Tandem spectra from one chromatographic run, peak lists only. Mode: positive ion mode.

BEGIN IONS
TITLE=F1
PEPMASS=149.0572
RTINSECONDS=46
105.0352 178
119.9854 49
130.9612 124
149.0582 999
END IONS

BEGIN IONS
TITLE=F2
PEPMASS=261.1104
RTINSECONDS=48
85.0063 67
138.8969 11
141.0937 38
208.1397 46
211.9301 18
219.0302 75
243.1189 51
261.1082 999
END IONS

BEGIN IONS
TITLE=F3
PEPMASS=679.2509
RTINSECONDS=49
337.0581 49
337.1058 507
338.1118 122
365.1315 999
366.0894 54
366.1288 223
367.1415 46
END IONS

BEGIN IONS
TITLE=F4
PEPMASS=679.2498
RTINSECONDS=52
337.0963 601
338.1085 194
365.1354 999
366.1363 322
END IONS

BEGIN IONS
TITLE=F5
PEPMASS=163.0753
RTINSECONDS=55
104.9853 110
105.0305 354
127.0715 146
163.0716 999
END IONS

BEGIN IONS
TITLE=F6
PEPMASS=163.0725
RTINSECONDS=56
105.0341 196
143.4777 38
163.0729 999
END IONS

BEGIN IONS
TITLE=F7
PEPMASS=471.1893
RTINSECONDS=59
163.0800 76
233.0529 77
233.0823 71
259.1428 92
261.0502 87
261.0872 79
261.1142 513
262.0999 151
266.2545 53
337.0634 155
337.1042 999
338.0504 64
338.1062 62
365.1290 59
END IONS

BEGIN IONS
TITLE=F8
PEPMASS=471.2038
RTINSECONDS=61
233.0829 267
234.0823 171
255.0229 131
261.0618 247
261.1049 999
262.0922 122
262.1184 389
263.8060 113
313.7128 122
337.0606 212
337.1057 590
338.0002 148
338.1054 311
389.2529 64
429.2945 122
END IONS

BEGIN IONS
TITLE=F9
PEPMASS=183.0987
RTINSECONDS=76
89.9388 44
165.0589 142
183.0976 999
END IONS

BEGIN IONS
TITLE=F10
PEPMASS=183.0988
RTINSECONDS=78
141.9506 101
159.9429 252
183.0963 999
END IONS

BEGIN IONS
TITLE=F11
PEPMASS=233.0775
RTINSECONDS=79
167.3301 175
233.0814 999
END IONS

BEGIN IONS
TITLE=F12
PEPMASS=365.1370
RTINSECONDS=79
235.1035 132
365.1322 999
END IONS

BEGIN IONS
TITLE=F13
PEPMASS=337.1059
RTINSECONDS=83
241.9613 20
337.1064 999
END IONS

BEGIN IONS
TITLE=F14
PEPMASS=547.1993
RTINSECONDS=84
233.0301 83
234.0879 69
337.0409 167
337.1006 999
338.0302 76
338.1001 277
338.9610 106
383.1022 46
386.9580 63
389.0995 83
END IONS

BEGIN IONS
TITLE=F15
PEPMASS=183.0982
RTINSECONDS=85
142.3825 24
143.0388 46
183.0999 999
END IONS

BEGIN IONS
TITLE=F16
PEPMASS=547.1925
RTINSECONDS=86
224.9772 79
233.0770 305
234.0713 66
283.0267 58
289.1295 42
335.1692 54
336.7751 45
337.0162 54
337.1024 999
338.1079 391
339.1054 73
340.1218 52
340.3472 68
405.0341 52
501.2256 55
502.1327 54
END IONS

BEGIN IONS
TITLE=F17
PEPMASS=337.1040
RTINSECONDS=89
334.9336 42
337.1072 999
END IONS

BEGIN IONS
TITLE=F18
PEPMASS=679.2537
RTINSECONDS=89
221.0927 46
225.2180 65
299.0397 48
337.1003 444
337.1490 50
338.1108 102
339.1010 45
365.1359 999
366.0992 94
366.1438 237
367.2234 61
END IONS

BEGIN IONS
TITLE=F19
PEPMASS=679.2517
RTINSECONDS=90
243.0901 53
337.1043 388
338.0985 124
365.0636 45
365.1355 999
366.1404 285
367.0747 51
486.0868 42
END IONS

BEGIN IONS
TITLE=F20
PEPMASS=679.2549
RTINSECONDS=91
337.1008 590
338.1169 105
365.0440 70
365.1371 999
366.0803 52
366.1392 330
472.9731 63
END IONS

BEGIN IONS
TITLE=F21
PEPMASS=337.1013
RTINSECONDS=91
95.0601 130
136.8195 36
239.0009 69
337.0998 999
END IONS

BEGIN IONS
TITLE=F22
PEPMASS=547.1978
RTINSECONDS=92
164.0631 51
228.2031 67
233.0724 221
234.0838 67
317.2023 45
335.1778 79
337.0224 148
337.1073 999
337.7250 83
338.0938 363
339.0376 41
339.1078 63
339.4177 47
365.1533 91
450.1553 65
507.9339 43
END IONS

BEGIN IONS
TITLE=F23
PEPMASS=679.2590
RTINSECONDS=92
335.0593 43
335.1578 48
336.9294 57
337.0226 78
337.1018 797
338.0889 85
338.1141 137
363.2030 56
364.9438 68
365.1241 999
366.0886 69
366.1399 319
367.1264 57
386.6618 41
406.0602 57
END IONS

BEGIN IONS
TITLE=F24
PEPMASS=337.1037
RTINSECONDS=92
121.2269 24
337.1028 999
END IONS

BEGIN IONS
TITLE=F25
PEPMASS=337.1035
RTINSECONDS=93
147.0890 28
337.0992 999
END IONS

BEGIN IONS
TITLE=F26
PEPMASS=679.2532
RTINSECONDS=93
141.9493 41
163.0674 58
178.0251 59
337.0393 58
337.1058 409
337.9322 73
338.1040 64
363.8402 63
365.0047 62
365.0831 141
365.1343 999
366.1238 164
367.1411 50
373.0742 76
485.0506 42
END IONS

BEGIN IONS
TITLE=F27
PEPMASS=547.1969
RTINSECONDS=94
150.0581 68
233.0534 132
233.0770 148
234.0514 78
336.9990 81
337.0416 104
337.1015 999
338.0744 109
338.1137 164
339.0872 45
407.0630 67
END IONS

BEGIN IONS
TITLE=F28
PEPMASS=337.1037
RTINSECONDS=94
336.2461 22
336.4120 24
336.9776 62
337.1017 999
END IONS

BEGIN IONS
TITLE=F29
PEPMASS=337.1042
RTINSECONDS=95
187.7805 999
END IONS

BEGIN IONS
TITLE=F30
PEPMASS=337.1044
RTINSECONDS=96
337.0308 92
337.1023 999
END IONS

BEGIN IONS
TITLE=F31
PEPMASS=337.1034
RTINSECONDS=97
213.9822 119
337.1073 999
END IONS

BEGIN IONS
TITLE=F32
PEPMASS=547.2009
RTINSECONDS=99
233.0791 226
237.1218 48
337.0099 96
337.1055 999
338.1171 192
339.1033 41
END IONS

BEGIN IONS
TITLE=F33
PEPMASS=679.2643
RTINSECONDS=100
319.2721 68
335.1853 56
337.1055 856
337.8582 89
338.0962 59
338.6974 82
339.1126 58
361.1132 65
365.1222 999
365.1401 861
366.0671 80
366.1190 120
373.3082 40
380.0691 87
425.1218 52
END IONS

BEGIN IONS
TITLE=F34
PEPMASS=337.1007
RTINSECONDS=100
84.2267 32
205.8687 32
337.1002 999
END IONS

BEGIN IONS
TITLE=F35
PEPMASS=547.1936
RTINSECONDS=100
232.9969 77
233.0781 223
234.0800 115
330.8351 112
337.1069 999
338.0999 571
365.1048 95
END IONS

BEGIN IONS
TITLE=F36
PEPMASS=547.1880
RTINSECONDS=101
233.0234 78
233.0750 89
235.0406 57
337.0161 74
337.0582 160
337.1040 999
338.0514 42
338.1044 203
339.0934 76
365.1398 58
END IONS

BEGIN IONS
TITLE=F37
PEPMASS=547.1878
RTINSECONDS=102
203.0655 80
233.0221 60
233.0794 159
235.0963 47
337.0560 210
337.1060 999
338.0460 58
338.0886 109
339.1184 52
365.1246 50
END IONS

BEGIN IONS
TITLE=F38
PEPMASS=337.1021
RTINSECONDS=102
303.1313 68
337.1007 999
END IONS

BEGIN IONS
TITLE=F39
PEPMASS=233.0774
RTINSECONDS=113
81.9054 23
233.0789 999
END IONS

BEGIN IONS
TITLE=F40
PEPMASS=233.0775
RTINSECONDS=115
232.8345 195
233.0229 224
233.0788 999
END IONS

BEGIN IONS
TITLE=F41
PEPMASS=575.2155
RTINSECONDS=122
137.0592 107
227.0465 65
233.0802 160
261.1079 132
262.0966 74
262.1193 156
263.1058 138
336.9800 59
337.1086 592
338.0331 41
338.0649 68
338.1120 180
365.0579 53
365.1295 999
366.1349 355
367.1411 46
END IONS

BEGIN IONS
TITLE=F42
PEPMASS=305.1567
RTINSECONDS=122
137.1704 41
138.0121 68
185.0764 83
202.7960 41
205.0778 117
231.0111 158
289.2634 76
300.8892 49
303.0650 127
303.2337 112
305.1573 999
END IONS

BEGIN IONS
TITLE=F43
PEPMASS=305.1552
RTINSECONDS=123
137.0477 999
207.9220 339
286.0961 735
303.1161 735
303.1470 735
END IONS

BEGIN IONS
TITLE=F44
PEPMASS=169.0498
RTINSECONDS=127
93.0645 999
99.0949 376
111.0001 724
111.0378 927
113.0980 333
141.0422 898
151.1058 217
END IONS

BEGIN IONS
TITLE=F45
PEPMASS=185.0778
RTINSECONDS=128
106.9642 84
125.0590 155
126.1015 150
153.0564 321
167.0298 30
169.0888 124
170.0244 101
185.0792 999
END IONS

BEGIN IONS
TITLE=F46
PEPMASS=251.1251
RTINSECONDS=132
169.0880 999
END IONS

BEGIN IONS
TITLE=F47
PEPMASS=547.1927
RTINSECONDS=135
233.0785 56
271.0685 54
336.9033 46
337.1027 999
338.1136 267
339.1159 108
353.9891 42
503.2805 42
528.2781 49
END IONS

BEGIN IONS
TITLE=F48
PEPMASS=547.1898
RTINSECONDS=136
203.1506 53
204.9033 40
233.0787 121
234.0795 54
331.1992 45
337.0051 60
337.1020 999
337.8295 43
338.1039 331
339.1094 67
483.2081 48
END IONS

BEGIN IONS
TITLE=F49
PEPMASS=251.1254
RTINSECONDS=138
120.7833 40
251.1228 999
END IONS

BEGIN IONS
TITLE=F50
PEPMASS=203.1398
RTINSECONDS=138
107.0874 811
143.1227 999
END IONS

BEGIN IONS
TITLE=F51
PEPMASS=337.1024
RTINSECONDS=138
234.2009 12
267.0443 7
307.1415 16
333.9004 13
337.0998 999
END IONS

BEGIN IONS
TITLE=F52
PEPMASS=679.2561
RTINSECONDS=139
337.0401 46
337.1049 586
338.1076 191
365.1352 999
366.1406 188
367.1415 51
END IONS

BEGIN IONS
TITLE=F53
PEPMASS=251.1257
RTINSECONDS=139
215.1087 999
221.0673 683
224.0502 832
249.0137 366
END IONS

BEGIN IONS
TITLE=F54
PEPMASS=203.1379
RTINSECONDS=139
94.0747 129
107.0905 151
112.0408 123
142.1265 88
157.0677 63
185.1376 78
187.1011 112
203.1401 999
END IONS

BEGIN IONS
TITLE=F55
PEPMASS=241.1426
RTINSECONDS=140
111.0797 147
117.0622 192
181.0428 168
241.1394 999
END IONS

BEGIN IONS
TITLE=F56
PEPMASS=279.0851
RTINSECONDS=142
85.0356 255
125.0839 215
186.0329 65
204.0393 999
213.1160 170
231.0451 310
243.1674 295
253.0477 130
253.2380 160
260.9929 310
END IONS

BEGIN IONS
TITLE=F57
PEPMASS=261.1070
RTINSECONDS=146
216.1644 156
223.0376 117
227.1415 121
259.0907 62
261.1030 999
END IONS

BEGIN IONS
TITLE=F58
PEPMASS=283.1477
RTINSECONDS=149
79.0564 244
111.0749 197
129.0788 171
140.1069 206
151.0752 240
207.1715 253
211.0772 141
247.2425 300
265.1213 309
265.2222 210
265.2517 163
281.0918 180
283.1466 999
END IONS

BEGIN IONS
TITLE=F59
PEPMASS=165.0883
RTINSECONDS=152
165.0343 89
165.0538 187
165.0857 999
165.2206 87
END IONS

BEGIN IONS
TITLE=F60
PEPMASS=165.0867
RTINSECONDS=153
125.9690 125
165.0883 999
END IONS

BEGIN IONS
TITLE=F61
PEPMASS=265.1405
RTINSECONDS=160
173.0453 43
205.0312 42
207.1036 267
208.0765 45
221.0546 55
221.0975 33
234.0781 43
237.0322 42
265.1396 999
END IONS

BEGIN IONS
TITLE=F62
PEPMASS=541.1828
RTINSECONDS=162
163.0734 999
179.0722 626
199.0722 786
211.1298 879
216.0729 946
250.1077 866
267.1456 640
283.1133 719
283.1681 799
337.0770 706
338.1018 679
360.1176 640
363.0818 812
366.1227 653
375.1160 666
413.0259 666
523.1818 773
539.2823 693
END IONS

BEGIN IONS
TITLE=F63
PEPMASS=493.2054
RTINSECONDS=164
103.0427 206
127.0346 200
163.0331 216
163.0585 649
185.0679 329
185.0798 286
186.0868 219
229.0773 240
237.0842 510
251.0863 227
277.1188 430
283.1529 369
295.0689 211
295.1328 948
311.1009 264
313.1420 999
325.0649 198
337.1152 345
END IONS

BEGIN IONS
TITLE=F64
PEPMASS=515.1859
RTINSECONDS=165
145.0793 154
149.0616 139
158.0593 151
169.0253 145
181.0509 999
182.0361 200
199.0610 182
234.9797 133
261.1150 148
285.1245 142
308.1239 139
337.1040 215
359.1443 233
495.2448 197
499.2744 164
513.0836 173
513.1547 548
515.1801 179
END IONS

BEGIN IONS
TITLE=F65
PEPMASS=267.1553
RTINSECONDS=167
129.0531 29
135.1221 63
158.8986 43
159.0816 56
162.0665 73
181.0819 44
184.1207 22
187.0597 42
219.0927 43
231.1038 42
239.9810 23
249.0790 49
249.1098 163
250.1093 36
251.1620 34
253.0088 49
265.1497 27
267.1558 999
END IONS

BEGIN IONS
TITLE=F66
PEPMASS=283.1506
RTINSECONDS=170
89.0586 75
107.0857 197
116.9853 81
123.0218 120
123.0386 311
135.1040 88
143.1129 116
165.0568 107
190.1005 75
205.0842 193
219.0314 103
223.0864 71
225.0965 86
225.1196 126
232.0514 71
247.2327 81
251.1144 212
283.1505 999
END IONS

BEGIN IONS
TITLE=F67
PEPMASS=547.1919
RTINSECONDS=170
89.0609 53
133.0876 219
134.0877 57
177.1035 132
221.1385 81
231.0654 57
233.0549 91
233.0782 54
256.1045 53
283.1776 50
337.0251 57
337.1000 999
338.1049 484
339.0982 82
384.1501 52
459.2658 62
545.1437 88
545.1922 205
END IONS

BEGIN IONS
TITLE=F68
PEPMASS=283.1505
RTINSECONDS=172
109.0598 169
123.0383 222
127.1047 232
133.0905 146
143.0752 149
163.1373 146
167.1024 149
181.1740 193
185.1424 169
186.1959 146
195.1365 202
209.1879 153
227.1372 153
241.2261 275
265.2570 236
272.0587 166
281.1353 156
283.1506 999
END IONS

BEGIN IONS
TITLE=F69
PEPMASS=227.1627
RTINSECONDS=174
93.0726 139
99.0792 192
107.0830 139
109.1031 641
120.0918 98
123.0793 155
125.0964 155
127.0709 192
127.1117 675
128.1118 173
131.0846 95
151.1028 141
169.1085 161
209.1070 111
209.1560 999
211.0970 101
211.1617 102
227.1613 963
END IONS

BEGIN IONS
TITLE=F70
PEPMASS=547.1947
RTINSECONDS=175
185.1344 47
217.0677 43
233.0156 49
233.0752 84
305.1256 49
315.1525 56
337.0274 122
337.1033 999
338.0532 58
338.1097 291
339.1187 42
487.2036 46
500.2088 51
545.2083 55
END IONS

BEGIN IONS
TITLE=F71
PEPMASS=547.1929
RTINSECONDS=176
151.1158 62
179.0564 50
181.0488 85
181.0961 51
193.0501 42
233.0763 194
250.9055 46
265.1162 59
267.0728 55
267.1543 58
299.8703 58
335.1622 66
337.0977 999
338.0326 60
338.1070 207
352.0948 42
528.2345 46
529.1749 46
END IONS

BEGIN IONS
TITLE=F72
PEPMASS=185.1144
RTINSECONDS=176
95.0853 143
99.0826 150
167.0970 94
185.1149 999
END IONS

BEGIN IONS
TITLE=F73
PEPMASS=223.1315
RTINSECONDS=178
139.0764 114
141.9265 53
177.0561 97
179.0508 48
216.0283 78
223.1302 999
END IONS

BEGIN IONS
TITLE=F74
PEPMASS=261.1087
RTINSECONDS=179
125.0614 51
129.0587 60
179.0416 42
183.1331 62
185.0074 39
189.1137 63
203.0382 47
207.1295 84
209.1543 93
213.0122 77
227.1179 46
227.1618 208
228.1713 38
237.0737 63
245.1079 36
245.1435 35
245.2246 57
261.1051 999
END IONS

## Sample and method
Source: Homo sapiens
Acquired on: maXis
Study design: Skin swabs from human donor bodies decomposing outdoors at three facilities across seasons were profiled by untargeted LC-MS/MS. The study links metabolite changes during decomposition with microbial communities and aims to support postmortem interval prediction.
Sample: extract: 80% methanol; clinical group: deceased; method: reverse phase C18, positive ESI, maXis II; material: skin swab; treatment: decomposition of donor body outdoors
Dataset: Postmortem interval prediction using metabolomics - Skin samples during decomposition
